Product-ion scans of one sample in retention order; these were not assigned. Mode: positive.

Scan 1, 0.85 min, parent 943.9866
10–30 %: 468.4990	746.0573	755.5081	761.9662	940.3047. 30–70 %: 384.1960	493.5218	534.8903	547.1393	722.8270	743.8301	766.9739. > 70 %: 943.9863.

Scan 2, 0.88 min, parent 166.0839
30–70 %: 119.0770	131.0482. > 70 %: 120.0814.

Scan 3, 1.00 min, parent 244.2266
30–70 %: 181.0592	228.9787. > 70 %: 127.1114	129.0531	192.0624	225.0952	229.2107.

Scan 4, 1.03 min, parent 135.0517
≤ 10 %: 117.9545. 10–30 %: 106.0371	115.9592	116.0664	123.8874	125.0576	133.1040	133.1080. > 70 %: 135.0522.

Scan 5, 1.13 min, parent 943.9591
10–30 %: 661.0137	864.5161	924.7460. 30–70 %: 719.0117	762.7962	776.2011	834.9747	852.4218. > 70 %: 538.4406	646.4650	687.7596	702.3887	810.4054	831.9868	898.5877	926.7565.

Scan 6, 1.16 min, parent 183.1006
10–30 %: 125.9898	127.9589	139.0782	142.0182	147.0428	161.9990. 30–70 %: 97.9687	113.9853	140.0587	142.9590	159.9687	160.9721. > 70 %: 141.9607.

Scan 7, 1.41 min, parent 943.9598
≤ 10 %: 291.7514	735.9049. 10–30 %: 532.2057	770.0917. 30–70 %: 530.1966	610.6074	614.9923	708.4044	746.7809	752.9559	770.5723	780.0320	851.2253	907.9612. > 70 %: 627.9968	678.9463	738.8071	825.5182.

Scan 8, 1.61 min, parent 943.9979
≤ 10 %: 844.6938	853.9802	855.8366. 10–30 %: 427.0805	513.7999	600.9379	754.3876	796.0167	836.0970	850.7785	852.7476	857.8290	906.7684	920.8167	942.1801. 30–70 %: 795.9774. > 70 %: 943.9861.

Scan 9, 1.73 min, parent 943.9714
10–30 %: 299.1813	621.3300	732.4791. 30–70 %: 299.8358	467.1767	641.0354	703.7859	763.9167	826.5692	940.0776	941.0482. > 70 %: 280.8503	302.0662	734.8348	739.0383	939.6566.

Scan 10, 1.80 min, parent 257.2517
10–30 %: 238.1430. 30–70 %: 96.0510	119.0531	124.0116	126.1015	127.0487	197.0232	217.0260	234.2188	237.2225	238.9361	242.1526. > 70 %: 257.2535.

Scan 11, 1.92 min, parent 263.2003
10–30 %: 242.1155. 30–70 %: 143.9985	144.9890	181.9416	188.0730	195.0448	203.0386	206.9110	221.0349	243.0672	244.1187. > 70 %: 261.1429.

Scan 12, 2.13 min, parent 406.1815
30–70 %: 106.9429	258.1157	278.1222	291.1463	294.0640	298.1395	319.2362	343.1377	350.3124	362.8990	365.6606	367.1807	403.2094. > 70 %: 110.0755	145.0151	187.1895	230.9979	254.1532	301.1368	363.0013	375.1716	388.1854.

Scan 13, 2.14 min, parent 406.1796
30–70 %: 138.0918	147.0789	250.0233	285.1734	292.1275	298.1447	319.6527	329.0364	334.1538	342.1837	365.1815	365.6723	383.0385	387.8172	388.1701	392.4520	399.4300	400.8394. > 70 %: 110.0706	183.1126	211.1118	301.1321.

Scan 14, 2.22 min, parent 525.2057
30–70 %: 161.0884	195.0921	196.9479	225.1253	280.0911	361.0971	370.0357	397.0829	406.1689	414.2470	425.6547	428.2497	443.9264	445.0887	456.1786	470.0949	491.1730	493.2174	509.3570	516.9177	517.1485. > 70 %: 525.2097.

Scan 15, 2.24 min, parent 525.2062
30–70 %: 219.2485	353.1649	362.2251	435.9656	461.2390	466.1548	468.9177	482.2379	488.5741	512.5880	514.2560	516.6961	519.3643	519.5820	522.2575. > 70 %: 235.1001	285.1703	337.1054	424.1819	425.7780	447.0519	523.3087.

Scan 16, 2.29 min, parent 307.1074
10–30 %: 129.0962	136.0786	139.0422	143.0734	151.0374	159.0438	163.0902	175.9884	197.0206	200.0676	208.8336	221.1534	231.9518	240.0759	258.7401	259.0699	289.1013	304.8835	305.1622. 30–70 %: 169.0559	238.0807. > 70 %: 220.0678.

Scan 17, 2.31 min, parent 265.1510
10–30 %: 107.0460	249.0991. 30–70 %: 116.0773	129.1029	220.0920	231.1434	245.0228	245.1942	249.1525	263.1122	263.1510. > 70 %: 120.0836.

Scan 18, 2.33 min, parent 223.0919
30–70 %: 101.9498	121.0638	163.0342	205.0371. > 70 %: 109.1026	120.0803	191.1314	215.0952	221.1473.

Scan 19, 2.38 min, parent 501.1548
≤ 10 %: 437.2463. 10–30 %: 113.0693	212.0876	465.0724	496.7287. 30–70 %: 133.0862	241.0359	275.0542	344.9803	374.1243	433.2063	455.6818	463.1686	471.7317	480.1551	485.3064	489.2340	491.5479. > 70 %: 354.2165	499.2011.

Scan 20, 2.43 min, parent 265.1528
30–70 %: 103.0501	110.0715	125.1001	132.9853	166.0007	166.0859	185.8471	200.9878	205.0873	205.9789	209.0754	221.0913	245.0479	245.2224	247.1023	249.1872	251.0916	263.0953. > 70 %: 109.0965	116.0693	120.0819	263.1346.

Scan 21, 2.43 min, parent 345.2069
10–30 %: 343.0536. 30–70 %: 105.0681	109.9672	110.9168	118.0650	125.0633	130.0682	153.0522	155.0631	166.9252	192.9381	229.1086	277.1643	304.1081	306.1175	310.1807	311.1630	328.1638	334.1979	343.1172	345.2072. > 70 %: 185.0802.

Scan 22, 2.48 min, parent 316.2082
10–30 %: 102.0885	153.0226	155.1299	159.1140	181.0487	193.0459	194.0565	203.0669	205.1255	269.1154	279.1159	298.2465	300.1330	300.1920	301.8422. 30–70 %: 154.0609	194.0842	197.0876	268.0651	270.0827	297.1647. > 70 %: 316.2112.

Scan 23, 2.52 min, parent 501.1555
≤ 10 %: 166.0930	185.0339	196.0300	219.1099	220.0920	257.1321	284.1388	297.1236	303.0883	320.8461	339.1533	351.1217	352.8543	374.9871	412.2483	423.1780	430.2206	448.6522	452.1623	474.5760	498.2380. > 70 %: 501.1585.

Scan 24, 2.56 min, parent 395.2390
30–70 %: 126.9769	173.9899	188.0729	204.0066	230.1216	266.1847	285.1656	289.2783	293.1911	303.1747	333.2339	335.1514	342.1174	346.9198	352.1515	352.1926	353.2130	364.0830	373.2198	388.2091	393.1659. > 70 %: 393.2145.

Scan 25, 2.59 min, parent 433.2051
10–30 %: 119.0423	130.0636	155.1176	207.0828	211.0628	240.1253	250.1085	263.1382	289.1838	299.1030	306.1417	345.1061	362.7062	364.6533	377.0404	393.6953	414.1174	415.2563	416.8721	423.7188	431.2451. > 70 %: 433.2035.

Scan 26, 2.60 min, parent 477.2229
30–70 %: 137.0578	283.1338	305.0840	346.2273	366.2094	418.1083	427.0561	427.7679	475.2881. > 70 %: 129.1007	171.0648	195.1366	276.1281	283.0802	352.1444	379.1224	392.1566	434.7321	435.1057	449.7153	472.7092	475.1313.

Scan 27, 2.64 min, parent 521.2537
30–70 %: 125.0956	136.0739	210.9586	233.1053	239.0900	248.0917	248.9985	263.1703	311.1978	323.1567	447.2451	504.2936	513.2045. > 70 %: 519.2430.

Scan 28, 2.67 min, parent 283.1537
≤ 10 %: 248.1072	265.0818. 10–30 %: 105.9655	109.0610	129.0983	219.0714	219.1421	219.2128	223.1376	226.1086	237.0783	247.1395	248.1323	257.2340	265.0429	265.1398	267.1239	277.7341. 30–70 %: 130.0839	251.1291	281.1416. > 70 %: 283.1531.

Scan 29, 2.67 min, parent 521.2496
10–30 %: 391.1991	448.7488. 30–70 %: 150.9613	163.0112	173.0094	238.1890	266.9125	281.1343	309.1505	327.3741	359.1214	361.0147	369.1323	373.1314	415.2112	423.9559	432.7172	458.7711	498.5575	519.1277	519.2093. > 70 %: 503.3091.

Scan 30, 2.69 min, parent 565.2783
10–30 %: 99.8744	183.1004	214.8616	256.0257	334.1538	334.8600	349.1700	369.0865	482.5608	487.1053	506.0558	517.8588	519.5269	533.0554	561.5911	562.3696	563.1635. 30–70 %: 434.9185	529.4451	555.2794	562.3366. > 70 %: 565.2811.

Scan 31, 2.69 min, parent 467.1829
≤ 10 %: 268.9095	291.0650. 10–30 %: 177.0194	200.0659	239.0960	253.0947	292.0982	327.0826	327.2050	406.1685. 30–70 %: 247.1270	276.1344	293.0923	353.0784	355.1308	357.6896	411.1455	418.6738	445.3445	448.2430	464.0553. > 70 %: 467.1851.

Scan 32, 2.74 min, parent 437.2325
≤ 10 %: 178.0935	290.0472. 10–30 %: 130.0612	139.0101	203.1065	211.0655	229.0179	290.1354	307.1661	352.2188	357.2606	370.1081	389.1626	390.1645	404.0454	404.7258	411.1132	412.7855	417.1968	435.1468	435.2672. > 70 %: 437.2339.

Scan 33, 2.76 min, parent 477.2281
≤ 10 %: 227.0285	231.0556	234.1274	245.1132	251.1009	257.1002	292.1630	295.1616	297.1367	334.2231	359.1631	394.2126	405.1426	417.1401	452.8100	459.2981	467.9611	474.5803	475.1040	475.7083. 10–30 %: 460.2647. > 70 %: 477.2285.

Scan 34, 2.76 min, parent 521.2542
10–30 %: 100.0396	118.0044	137.0577	159.0889	199.0960	233.0506	259.1082	275.0475	275.1334	281.1378	305.1673	307.0965	337.1257	376.0940	386.3724	387.0965	493.3940	494.1547	498.9756	518.2215	518.3303. > 70 %: 521.2545.

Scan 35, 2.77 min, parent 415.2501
30–70 %: 88.9243	121.0901	161.0833	173.0488	200.1055	245.1911	258.1192	300.1985	329.1666	399.2432. > 70 %: 99.0448	177.0566	207.2174	226.1118	275.1631	283.1136	287.3083	307.1035	315.1002	362.1529	400.4810	413.2186.

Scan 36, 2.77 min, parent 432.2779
10–30 %: 187.0590	299.1304	370.1313. 30–70 %: 119.8493	134.0961	156.0659	172.0814	177.1175	195.0448	216.1210	223.1586	234.9260	298.1055	301.1751	325.6840	357.0953	364.0909	384.0794	387.1043	398.2497	416.2588. > 70 %: 415.2569.

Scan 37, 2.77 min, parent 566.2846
30–70 %: 166.0852	217.0700	239.0808	277.9367	297.1441	319.0589	345.1541	351.1478	363.1459	417.7176	436.9092	471.0229	472.7220	487.5537	505.1477	546.7488	558.2430	563.3285	563.6119	564.2784	564.3635. > 70 %: 566.2767.

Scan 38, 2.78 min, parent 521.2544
≤ 10 %: 223.0131	242.9711	305.1362	393.1190	459.9490	504.2805	519.3143. 10–30 %: 236.1143	267.1633	269.1384	380.6859	454.3277	455.9030	491.1246	498.9849	501.2014	501.2905	503.3067	513.2184	516.4382	518.2717. > 70 %: 521.2562.

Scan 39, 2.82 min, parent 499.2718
10–30 %: 108.1092	219.1041	283.7437	285.1266	295.1133	306.0721	313.0898	333.2743	353.0975	411.2953. 30–70 %: 147.1153	149.0942	157.1369	177.1070	227.1006	239.1548	244.1234	401.2144	455.2342	478.8566	497.1548. > 70 %: 499.2762.

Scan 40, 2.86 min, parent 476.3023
10–30 %: 149.0601	265.1371	277.1278	296.0816	309.1894	365.9695	371.2120	412.2402	415.2198	415.2522	461.2859	468.2584. 30–70 %: 120.0782	133.0869	177.1149	315.1851	397.1147	416.2562	441.8531	460.2759	474.1946. > 70 %: 459.2755.

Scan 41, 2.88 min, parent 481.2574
≤ 10 %: 133.0427	211.0803	246.0710	257.1451	265.1600	267.1537	269.1189	311.2332	387.9471	400.1548	406.4620	478.8828. 10–30 %: 123.1201	137.0625	181.0462	401.2026	447.1151	470.2419	476.0604	476.2124	479.7456. > 70 %: 481.2618.

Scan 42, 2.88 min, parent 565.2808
≤ 10 %: 108.9116	129.1008	201.1035	221.1031	238.0635	249.1401	252.2251	278.9167	283.1507	291.1300	299.2271	326.1550	397.2537	504.2047	514.8475	537.1076	556.2280	561.2618	563.1526	563.1940	563.7542. > 70 %: 565.2812.

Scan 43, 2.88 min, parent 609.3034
≤ 10 %: 228.1276	265.1341	316.1754	323.1463	338.1134	343.0573	420.6764	435.0935	438.2210	477.2249	570.9933	607.2095	607.2198. 10–30 %: 311.1841	346.1238	417.1568	526.4917	533.5986	559.2644	600.0313. 30–70 %: 606.2185. > 70 %: 609.3074.

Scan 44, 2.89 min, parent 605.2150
10–30 %: 164.9127	177.1044	231.0619	335.0208	358.1909	365.1706	415.9098	433.0368	465.9186	485.2628	500.2395	500.7516	507.1631	574.9762	587.2900	600.2740	603.6698. 30–70 %: 532.2570	603.2125	603.4662	603.5907. > 70 %: 605.2223.

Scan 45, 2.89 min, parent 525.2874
10–30 %: 147.0429	167.0718	213.1819	238.0819	278.9798	285.1469	324.2277	326.2161	405.2030	410.3353	430.1796	432.6890	436.7058	459.7529	477.1510	511.2411	511.9749	522.2462	523.2788	523.7649. 30–70 %: 283.1507. > 70 %: 525.2905.

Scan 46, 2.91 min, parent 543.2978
10–30 %: 129.0532	131.0665	151.0349	158.9961	177.1094	221.0735	221.1302	261.1371	320.0979	379.1263	455.2534	498.9981	536.8952. 30–70 %: 155.0705	217.1093	427.0108	436.2066	480.4904	499.2738	529.8488	535.4988. > 70 %: 543.3000.

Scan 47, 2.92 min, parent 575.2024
10–30 %: 169.0636	248.0762	286.7285	314.1824	325.1959	425.0841	539.2775. 30–70 %: 166.0776	167.0666	180.8881	193.0238	213.0830	220.0832	265.1566	267.1615	329.1414	419.2446	420.1375	437.7168	463.4900	538.4921. > 70 %: 575.2064.

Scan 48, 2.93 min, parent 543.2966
10–30 %: 133.0816	136.0762	181.0514	187.0318	205.1055	217.1140	247.9381	261.1434	265.1565	293.0516	295.0823	305.1556	309.1753	387.0847	411.2264	465.2182	499.2701	526.2857	533.2625	534.8079	540.7249. > 70 %: 543.2977.

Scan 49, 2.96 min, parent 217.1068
10–30 %: 106.9882	125.0999	127.0733	130.0544	141.0710	149.9311	155.0678	163.8483	173.0827	179.1148	188.9582	199.0930. 30–70 %: 120.0803	157.0594	164.1006. > 70 %: 217.1057.

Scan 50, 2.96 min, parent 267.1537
≤ 10 %: 117.9740	155.8520	167.8390	242.0936. 10–30 %: 99.0429	115.0950	129.0666	163.1459	191.0322	194.1256	207.8365	221.1412	229.2137	244.0640	248.1291	249.1149	250.1018	251.1574	265.1432	265.2600. 30–70 %: 265.1044. > 70 %: 267.1539.

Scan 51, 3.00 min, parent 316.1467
10–30 %: 117.0595	133.0634	133.0864	135.1747	136.0508	159.0916	161.0103	197.1185	203.8195	229.0576	229.0786	253.0762	256.0867	257.9885	271.8391	279.1572	287.1334	294.1979	297.1205	301.1523	302.1089. > 70 %: 316.1501.

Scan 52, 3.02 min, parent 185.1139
≤ 10 %: 137.0065	163.9505. 10–30 %: 82.8694	97.9683	127.1094	128.0153	141.0688	150.9640	166.9586	176.0227	183.0629	183.1026. 30–70 %: 125.9854	141.9590. > 70 %: 185.1155.

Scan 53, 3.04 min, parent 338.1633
≤ 10 %: 321.1386	322.1988. 10–30 %: 105.0355	120.0717	178.1070	191.9165	205.1057	225.1164	229.0001	249.0395	263.1288	277.1013	279.1326	283.1707	287.1500	288.1694	293.6824	296.1022	297.0756	315.2064	336.2421. > 70 %: 338.1611.

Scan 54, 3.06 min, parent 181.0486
10–30 %: 97.9662	135.0774	153.8139. 30–70 %: 140.9860	141.1302	143.9913	159.9687	163.1283	165.0915. > 70 %: 181.0470.

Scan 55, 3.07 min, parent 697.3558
≤ 10 %: 141.0947	233.0658	255.8094	266.1719	310.1209	353.2058	372.2019	379.0254	381.1945	430.1833	454.2002	484.9687	520.2216	627.2442	666.7268	669.2988	677.6714	691.0942	694.3406	695.8112. 10–30 %: 631.2733. > 70 %: 697.3565.

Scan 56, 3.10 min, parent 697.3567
≤ 10 %: 110.0631	116.0687	121.0836	213.1120	331.1303	367.2118	386.0791	389.0530	393.2412	413.2713	415.1346	416.4779	423.1658	567.9106	613.3403	630.3336	665.8022	671.5768	677.8063	693.3951. 10–30 %: 628.7656. > 70 %: 697.3611.

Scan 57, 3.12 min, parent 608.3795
10–30 %: 225.1193	268.1628	321.1349	589.3096. 30–70 %: 132.9921	135.0982	175.0944	272.8536	284.1695	295.1371	309.1963	365.2083	478.7692	533.4694	545.3160	557.0211	575.8303	577.6274	591.3597	605.2196	606.3168. > 70 %: 608.3738.

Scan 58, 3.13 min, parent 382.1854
10–30 %: 107.8899	147.0935	194.1175	208.0950	221.1266	236.1387	249.1210	251.0883	252.1175	259.0794	270.1546	295.2089	297.1132	299.2199	307.1733	322.1093	326.1727	335.0605	362.1605	363.2104	367.1125. > 70 %: 382.1882.

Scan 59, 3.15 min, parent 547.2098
10–30 %: 165.0531	185.0961	256.1150	267.1572	285.1399	351.1888	376.2484	476.6811	482.1938	518.2894	521.2388	527.0027	529.3309	544.3222	545.2050. 30–70 %: 308.1752	320.1120	449.9304	508.9815	517.9769. > 70 %: 545.2857	547.2170.

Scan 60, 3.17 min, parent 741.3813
≤ 10 %: 201.1288	228.1274	241.0730	336.9979	353.2045	472.1727	480.8619	547.2144	593.8358	700.2914	712.3036	720.3792	738.6940. 10–30 %: 285.2811	483.1734	603.0720	610.0865	653.3354	676.1387	677.3555	697.8235. > 70 %: 741.3862.

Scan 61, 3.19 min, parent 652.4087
30–70 %: 136.0738	157.1318	233.0718	285.1230	286.1052	407.2043	472.0731	481.1717	501.7269	532.1875	553.9625	585.8359	590.2617	597.3085	625.9238	635.3817	644.3265	645.0037	645.2969	649.2972	650.6621. > 70 %: 652.4077.

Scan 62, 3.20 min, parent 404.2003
≤ 10 %: 152.1007	185.1154	188.1003	202.0839	239.0930	243.0826	262.8249	263.1477	272.1537	288.1523	296.1465	318.1494	326.2050	331.1773	338.1643	381.2566	385.9617	389.1157	392.1919	393.2174	401.2061. > 70 %: 404.2034.

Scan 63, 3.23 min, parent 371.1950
10–30 %: 119.0790. 30–70 %: 133.1044	140.0680	151.1643	165.0746	191.1367	193.1608	208.0994	209.1037	230.1124	252.1266	274.1439	275.0538	275.1528	318.1596	327.2227	347.1754	360.7032	369.1703	369.6829	371.1951. > 70 %: 369.2160.

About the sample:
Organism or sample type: Homo sapiens
Mass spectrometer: maXis
Preparation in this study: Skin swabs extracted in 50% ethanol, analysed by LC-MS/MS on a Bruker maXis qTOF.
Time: day 2
Material: facial skin swab
Dataset: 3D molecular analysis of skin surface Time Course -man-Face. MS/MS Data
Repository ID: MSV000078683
